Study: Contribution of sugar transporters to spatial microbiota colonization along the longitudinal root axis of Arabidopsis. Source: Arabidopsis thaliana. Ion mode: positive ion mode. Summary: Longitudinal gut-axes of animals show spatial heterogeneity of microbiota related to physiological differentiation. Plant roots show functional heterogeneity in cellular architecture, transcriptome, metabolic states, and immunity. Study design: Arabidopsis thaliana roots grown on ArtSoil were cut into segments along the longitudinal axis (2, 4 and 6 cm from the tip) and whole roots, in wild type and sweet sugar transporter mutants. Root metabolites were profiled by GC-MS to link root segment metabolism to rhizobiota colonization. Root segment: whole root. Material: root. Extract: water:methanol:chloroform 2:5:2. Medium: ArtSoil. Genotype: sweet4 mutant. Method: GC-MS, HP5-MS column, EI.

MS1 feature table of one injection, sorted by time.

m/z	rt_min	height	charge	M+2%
170.0	5.11	2.3e3	-	-
178.0	5.14	1.0e4	-	-
179.0	5.14	2.3e3	-	-
114.0	5.16	3.1e3	-	-
155.0	5.16	2.0e4	1	-
64.0	5.16	1.9e4	-	-
100.0	5.16	1.3e4	-	-
99.0	5.16	1.0e4	-	-
157.0	5.16	8.2e3	-	-
141.0	5.16	8.1e3	-	-
111.0	5.16	6.1e3	-	-
139.0	5.17	3.5e3	-	-
192.0	5.17	1.7e4	1	14
133.0	5.17	1.4e4	-	-
162.0	5.17	1.3e4	-	-
138.0	5.17	1.3e4	-	-
166.0	5.17	1.3e4	1	6
94.5	5.17	1.2e4	-	-
137.0	5.17	1.2e4	-	-
208.0	5.17	1.0e4	1	11
81.0	5.17	8.3e3	-	-
115.0	5.17	5.6e3	-	-
121.0	5.17	4.6e3	-	-
102.0	5.17	4.4e3	-	-
122.9	5.17	2.6e3	1	-
98.1	5.17	7.7e3	-	-
89.1	5.21	1.1e4	-	-
159.0	5.21	7.8e3	-	-
221.1	5.22	2.2e3	-	-
173.1	5.27	4.0e3	1	-
117.0	5.28	2.0e4	-	-
178.0	5.28	2.2e3	-	-
133.0	5.29	1.6e4	-	-
191.0	5.29	1.6e4	1	-
99.1	5.29	4.2e3	-	-
85.1	5.30	1.7e4	-	-
113.1	5.30	6.9e3	-	-
204.1	5.34	1.2e4	1	10
189.0	5.34	5.6e3	1	-
159.1	5.34	1.1e4	1	-
220.1	5.35	2.3e3	-	-
120.0	5.36	1.6e4	1	10
91.0	5.36	1.2e4	-	-
90.0	5.36	9.1e3	-	-
97.0	5.36	4.5e3	-	-
92.0	5.36	3.4e3	-	-
116.0	5.36	3.3e3	-	-
198.0	5.36	3.2e3	-	-
112.0	5.36	4.5e3	-	-
81.0	5.38	1.9e4	-	-
157.0	5.38	1.7e4	1	-
119.1	5.38	1.5e4	-	-
104.0	5.38	1.3e4	-	-
177.1	5.38	1.1e4	1	9
123.0	5.38	1.1e4	-	-
216.0	5.38	9.9e3	-	-
137.0	5.38	7.9e3	1	-
96.0	5.38	6.6e3	-	-
105.0	5.38	6.5e3	-	-
231.1	5.38	4.5e3	1	-
111.0	5.38	2.6e3	-	-
125.0	5.39	8.8e3	-	-
156.0	5.39	8.5e3	-	-
61.0	5.39	6.5e3	-	-
87.0	5.39	5.8e3	-	-
124.0	5.39	4.3e3	-	-
181.0	5.39	2.8e3	-	-
101.0	5.40	4.8e3	-	-
150.0	5.40	3.3e3	-	-
133.0	5.40	1.7e4	-	-
115.0	5.40	4.3e3	-	-
251.0	5.41	3.5e3	1	12
207.0	5.41	1.3e4	1	16
265.0	5.41	1.2e4	1	19
249.0	5.41	6.2e3	-	-
205.0	5.42	1.3e4	1	-
175.0	5.42	1.0e4	1	-
262.1	5.42	7.4e3	-	-
189.0	5.42	5.6e3	-	-
159.1	5.42	5.9e3	-	-
174.0	5.42	2.7e3	-	-
140.0	5.44	2.7e3	-	-
160.0	5.44	1.1e4	1	7
216.0	5.47	7.2e3	-	-
93.0	5.47	5.1e3	1	-
132.0	5.49	1.6e4	-	-
89.0	5.49	6.1e3	-	-
98.1	5.52	9.9e3	-	-
84.1	5.52	1.6e4	-	-
142.2	5.52	1.3e4	-	-
99.1	5.52	1.2e4	-	-
112.1	5.52	5.1e3	-	-
121.0	5.52	4.2e3	1	-
235.0	5.53	3.7e3	-	-
155.0	5.54	8.5e3	-	-
81.0	5.54	8.3e3	-	-
170.0	5.54	2.4e3	-	-
117.1	5.55	1.7e4	-	-
89.0	5.55	7.3e3	-	-
161.0	5.55	3.6e3	-	-
120.0	5.56	2.7e3	-	-
207.9	5.59	2.3e3	-	-
128.0	5.60	8.7e3	-	-
144.0	5.64	4.4e3	-	-
129.0	5.64	3.9e3	-	-
281.0	5.64	1.8e4	1	19
157.1	5.64	3.9e3	1	23
116.0	5.64	2.8e3	-	-
265.0	5.64	2.4e3	-	-
146.1	5.67	5.4e3	-	-
112.1	5.67	4.4e3	-	-
84.1	5.67	1.1e4	-	-
98.1	5.67	7.0e3	-	-
99.1	5.67	3.7e3	-	-
83.1	5.67	3.3e3	-	-
204.0	5.69	3.0e3	-	-
85.1	5.73	1.6e4	-	-
84.1	5.73	8.8e3	-	-
99.1	5.73	5.8e3	-	-
98.1	5.73	4.2e3	-	-
167.0	5.76	3.1e3	1	19
155.0	5.76	2.5e3	-	-
163.0	5.76	2.4e3	1	-
113.1	5.76	1.6e4	1	-
112.1	5.76	1.0e4	-	-
156.1	5.76	3.0e3	-	-
218.1	5.77	2.3e3	-	-
129.1	5.79	4.6e3	-	-
99.1	5.81	6.9e3	-	-
87.0	5.81	5.0e3	-	-
98.1	5.81	4.7e3	-	-
190.0	5.82	2.4e3	-	-
251.0	5.85	3.6e3	-	-
98.0	5.86	3.6e3	-	-
150.0	5.87	3.2e3	-	-
175.1	5.87	1.9e4	1	-
160.0	5.87	6.0e3	1	6
129.0	5.87	2.7e3	-	-
219.1	5.88	3.0e3	1	-
146.1	5.94	4.3e3	-	-
136.0	5.95	8.2e3	-	-
137.0	5.95	2.8e3	-	-
122.0	5.95	9.6e3	1	11
97.0	5.95	4.7e3	-	-
83.0	5.95	2.8e3	-	-
92.0	5.95	2.3e3	-	-
95.0	5.95	2.1e3	-	-
181.0	5.97	6.7e3	1	-
112.1	5.97	3.9e3	-	-
140.0	5.97	2.6e3	-	-
191.0	5.97	9.1e3	-	-
193.0	5.97	3.8e3	1	14
189.0	5.97	3.4e3	-	-
247.0	5.97	2.9e3	-	-
192.0	5.97	2.4e3	-	-
263.0	5.97	2.2e3	-	-
176.9	5.97	2.2e3	-	-
279.0	5.98	6.3e3	1	-
154.0	6.00	5.0e3	-	-
171.1	6.00	4.5e3	1	-
113.1	6.00	6.7e3	-	-
115.0	6.01	4.1e3	-	-
146.1	6.02	4.5e3	-	-
146.1	6.08	3.8e3	-	-
174.0	6.10	1.2e4	1	7
89.0	6.10	2.8e3	-	-
228.0	6.11	5.7e3	-	-
128.1	6.11	5.4e3	-	-
97.1	6.11	5.1e3	-	-
95.0	6.11	2.3e3	-	-
146.1	6.13	3.6e3	-	-
98.1	6.13	7.5e3	-	-
151.0	6.14	9.8e3	1	7
99.1	6.14	8.4e3	-	-
83.1	6.14	4.3e3	-	-
166.0	6.14	3.4e3	1	11
113.1	6.15	1.7e4	1	-
170.2	6.15	3.1e3	-	-
112.1	6.17	8.0e3	-	-
280.0	6.17	3.6e3	-	-
191.0	6.17	1.7e4	1	-
279.0	6.17	1.1e4	-	-
174.1	6.17	8.2e3	-	-
189.0	6.17	7.6e3	1	-
193.0	6.17	6.3e3	1	12
247.0	6.17	5.8e3	1	28
176.9	6.17	3.8e3	-	-
263.0	6.17	3.7e3	-	-
265.0	6.17	3.3e3	-	-
140.1	6.17	3.0e3	-	-
281.0	6.17	2.8e3	1	-
175.0	6.17	2.7e3	-	-
205.0	6.17	2.5e3	-	-
145.0	6.19	2.8e3	-	-
187.1	6.20	5.3e3	1	-
186.0	6.20	2.8e3	-	-
84.1	6.21	7.3e3	-	-
113.1	6.21	6.0e3	-	-
99.1	6.21	3.6e3	-	-
112.1	6.21	3.5e3	-	-
83.0	6.21	3.2e3	-	-
133.0	6.23	1.7e4	-	-
192.1	6.23	1.4e4	-	-
88.0	6.23	1.2e4	-	-
102.0	6.23	5.6e3	-	-
129.0	6.23	4.4e3	-	-
115.0	6.23	3.4e3	-	-
88.9	6.23	2.9e3	-	-
101.0	6.23	5.1e3	-	-
193.0	6.23	4.3e3	1	-
87.0	6.23	3.4e3	-	-
203.0	6.23	2.6e3	-	-
175.0	6.23	2.3e3	-	-
150.0	6.23	3.2e3	-	-
285.0	6.28	3.8e3	1	9
174.1	6.29	8.2e3	-	-
221.0	6.29	4.1e3	1	14
146.1	6.30	3.6e3	-	-
197.0	6.31	2.8e3	-	-
251.0	6.31	2.7e3	1	14
145.0	6.32	2.1e3	-	-
117.0	6.33	1.1e4	-	-
129.0	6.33	2.9e3	-	-
120.0	6.36	2.3e3	-	-
105.0	6.37	5.5e3	-	-
177.0	6.38	1.8e4	1	12
133.0	6.38	1.1e4	-	-
161.1	6.38	7.7e3	1	14
81.0	6.38	3.7e3	-	-
205.0	6.38	1.6e4	1	-
207.0	6.39	1.3e4	1	22
281.1	6.39	4.4e3	-	-
237.0	6.39	3.4e3	-	-
193.0	6.39	3.3e3	-	-
191.0	6.39	2.6e3	-	-
173.1	6.45	4.0e3	1	-
129.0	6.46	3.7e3	-	-
117.0	6.46	6.8e3	-	-
83.0	6.46	4.2e3	-	-
201.1	6.47	1.2e4	1	6
145.0	6.47	6.4e3	-	-
160.1	6.47	6.2e3	1	12
98.1	6.47	3.7e3	-	-
144.0	6.47	3.5e3	-	-
146.1	6.51	8.0e3	-	-
156.0	6.51	4.2e3	-	-
154.0	6.51	4.7e3	-	-
174.1	6.51	4.6e3	-	-
128.0	6.51	2.1e3	-	-
170.0	6.53	5.0e3	1	9
217.0	6.53	7.9e3	1	14
102.0	6.54	2.1e3	-	-
173.0	6.58	2.9e3	-	-
155.0	6.58	2.6e3	-	-
154.0	6.58	1.2e4	-	-
187.1	6.62	5.9e3	-	-
83.1	6.63	1.6e4	-	-
70.1	6.63	1.4e4	-	-
117.0	6.63	1.1e4	-	-
159.1	6.63	1.1e4	-	-
145.0	6.63	1.0e4	-	-
129.0	6.63	7.7e3	-	-
115.0	6.63	6.2e3	-	-
143.0	6.63	5.9e3	-	-
109.1	6.63	4.5e3	-	-
160.0	6.63	4.5e3	-	-
111.1	6.63	4.4e3	-	-
112.1	6.63	3.9e3	-	-
173.0	6.63	3.4e3	1	-
67.0	6.63	3.2e3	-	-
84.1	6.64	1.3e4	-	-
113.1	6.64	1.3e4	1	-
99.1	6.64	4.6e3	-	-
98.1	6.64	4.3e3	-	-
170.1	6.64	2.2e3	-	-
151.0	6.68	5.5e3	-	-
89.0	6.68	5.0e3	-	-
112.1	6.68	4.5e3	-	-
61.0	6.68	3.4e3	-	-
83.0	6.68	3.2e3	-	-
111.0	6.68	2.9e3	-	-
151.9	6.68	2.2e3	-	-
244.0	6.69	9.6e3	1	9
93.9	6.70	3.5e3	-	-
71.1	6.70	1.8e4	-	-
85.1	6.70	1.1e4	-	-
84.1	6.70	5.3e3	-	-
113.0	6.70	3.9e3	-	-
101.2	6.70	3.4e3	-	-
98.1	6.70	2.7e3	-	-
190.1	6.70	1.4e4	-	-
100.0	6.70	8.9e3	-	-
218.1	6.70	7.8e3	-	-
191.1	6.70	4.3e3	-	-
128.0	6.70	3.6e3	-	-
114.0	6.70	3.0e3	-	-
101.9	6.70	3.0e3	-	-
99.1	6.70	2.7e3	-	-
219.0	6.70	2.1e3	-	-
204.0	6.71	3.8e3	-	-
71.1	6.78	7.7e3	-	-
142.1	6.82	9.9e3	-	-
117.0	6.82	7.7e3	-	-
143.0	6.82	7.6e3	-	-
160.0	6.82	4.9e3	1	9
155.0	6.87	8.4e3	1	-
225.0	6.87	8.0e3	1	14
240.0	6.87	7.4e3	1	14
332.1	6.87	5.4e3	1	11
221.1	6.87	4.9e3	1	12
278.1	6.87	4.3e3	1	15
151.0	6.87	2.2e3	1	-
104.0	6.87	5.2e3	-	-
205.0	6.87	4.9e3	-	-
88.0	6.87	4.0e3	-	-
103.0	6.88	1.5e4	-	-
204.1	6.88	1.3e4	-	-
176.1	6.88	8.5e3	1	10
105.0	6.88	5.5e3	-	-
101.1	6.88	4.2e3	-	-
86.0	6.88	3.9e3	-	-
80.1	6.88	7.4e3	-	-
121.0	6.88	3.3e3	-	-
87.1	6.89	1.8e4	-	-
139.1	6.89	1.5e4	-	-
82.1	6.89	1.4e4	-	-
126.0	6.89	1.4e4	-	-
96.1	6.89	1.3e4	-	-
124.1	6.89	1.1e4	1	-
122.1	6.89	1.1e4	-	-
81.1	6.89	1.0e4	-	-
67.0	6.89	9.8e3	-	-
138.1	6.89	9.0e3	-	-
123.1	6.89	7.4e3	-	-
141.1	6.89	7.3e3	-	-
94.1	6.89	6.5e3	-	-
68.1	6.89	5.0e3	-	-
111.1	6.89	5.0e3	-	-
112.0	6.89	5.0e3	-	-
93.0	6.89	4.4e3	-	-
140.1	6.89	3.4e3	-	-
114.0	6.89	2.7e3	-	-
109.1	6.89	2.6e3	-	-
95.1	6.89	7.8e3	-	-
108.0	6.89	5.0e3	-	-
65.0	6.89	2.5e3	-	-
325.1	6.92	1.3e4	1	21
207.0	6.92	6.9e3	1	18
265.0	6.92	5.0e3	-	-
191.0	6.92	2.7e3	-	-
248.9	6.92	3.8e3	1	-
193.0	6.92	2.9e3	-	-
228.0	6.94	6.7e3	1	-
129.0	6.94	3.1e3	-	-
81.1	6.95	1.0e4	-	-
94.1	6.95	6.5e3	-	-
108.0	6.95	4.1e3	-	-
140.1	6.95	3.1e3	-	-
87.1	6.95	1.7e4	-	-
126.1	6.95	1.6e4	-	-
139.1	6.95	1.6e4	-	-
82.1	6.95	1.4e4	-	-
96.1	6.95	1.3e4	-	-
124.1	6.95	1.1e4	1	-
67.0	6.95	8.5e3	-	-
122.1	6.95	8.2e3	-	-
138.1	6.95	8.1e3	-	-
141.1	6.95	7.5e3	-	-
95.1	6.95	7.0e3	-	-
123.1	6.95	6.7e3	-	-
111.1	6.95	5.0e3	-	-
93.1	6.95	4.8e3	-	-
112.1	6.95	4.5e3	-	-
105.0	6.95	3.6e3	-	-
101.0	6.95	3.1e3	-	-
80.0	6.96	6.9e3	-	-
121.1	6.96	3.0e3	-	-
115.0	6.98	3.0e3	-	-
251.1	6.99	1.2e4	-	-
182.0	6.99	2.8e3	-	-
171.0	6.99	9.4e3	1	-
113.1	6.99	7.9e3	-	-
252.0	7.00	2.7e3	-	-
120.0	7.00	2.6e3	-	-
142.1	7.00	2.0e4	-	-
210.0	7.00	1.1e4	-	-
143.0	7.00	5.6e3	-	-
109.0	7.00	5.2e3	-	-
114.0	7.00	4.0e3	-	-
112.0	7.00	2.8e3	-	-
195.0	7.00	2.6e3	-	-
206.0	7.00	2.6e3	-	-
68.1	7.00	7.9e3	-	-
212.1	7.00	7.1e3	1	5
220.0	7.00	5.2e3	-	-
156.0	7.00	4.2e3	-	-
99.0	7.00	3.2e3	-	-
102.0	7.01	2.6e3	-	-
191.0	7.01	2.8e3	-	-
190.1	7.01	6.5e3	-	-
